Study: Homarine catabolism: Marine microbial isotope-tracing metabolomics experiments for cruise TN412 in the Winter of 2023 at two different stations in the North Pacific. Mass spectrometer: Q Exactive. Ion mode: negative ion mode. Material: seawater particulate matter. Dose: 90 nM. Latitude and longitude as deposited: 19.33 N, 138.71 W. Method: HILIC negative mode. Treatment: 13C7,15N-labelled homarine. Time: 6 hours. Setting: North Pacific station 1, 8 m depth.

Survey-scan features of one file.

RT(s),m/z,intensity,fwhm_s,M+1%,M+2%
1166,186.078,1.6e5,18,-,-
1166,119.024,1.6e5,8,-,-
1166,187.062,1.6e5,5,-,-
1166,177.078,1.5e5,6,-,-
1166,160.051,1.5e5,9,-,-
1166,116.024,1.5e5,19,-,-
1166,216.089,1.2e5,5,-,-
1166,173.046,1.1e5,16,-,-
1166,178.062,8.0e4,21,-,-
1166,228.089,6.8e4,16,-,-
1166,203.093,6.5e4,16,-,-
1166,174.078,6.4e4,7,-,-
1166,154.061,6.2e4,18,-,-
1166,169.051,5.8e4,13,-,-
1168,90.970,4.8e5,58,-,-
1169,116.927,5.7e5,18,-,-
1170,125.034,1.3e5,7,-,-
1171,122.035,4.2e5,3,-,-
1171,191.975,1.7e5,453,-,-
1172,115.075,1.8e5,155,-,-
1172,101.060,1.5e5,101,-,-
1172,61.036,6.5e4,29,-,-
1173,140.965,1.1e5,199,-,-
1175,68.013,4.4e5,5,-,-
1175,92.024,3.9e5,5,-,-
1175,145.051,3.6e5,5,-,-
1175,136.051,3.2e5,5,-,-
1175,82.029,3.1e5,5,-,-
1175,122.035,3.1e5,5,-,-
1175,134.035,2.9e5,5,-,-
1175,148.051,2.8e5,6,-,-
1175,163.062,2.5e5,5,-,-
1175,133.051,2.1e5,7,-,-
1175,66.008,2.1e5,6,-,-
1175,123.055,2.0e5,7,-,-
1175,150.066,1.8e5,5,-,-
1175,108.019,1.3e5,5,-,-
1176,132.056,5.7e5,7,-,-
1176,121.051,3.1e5,7,-,-
1176,120.056,3.1e5,7,-,-
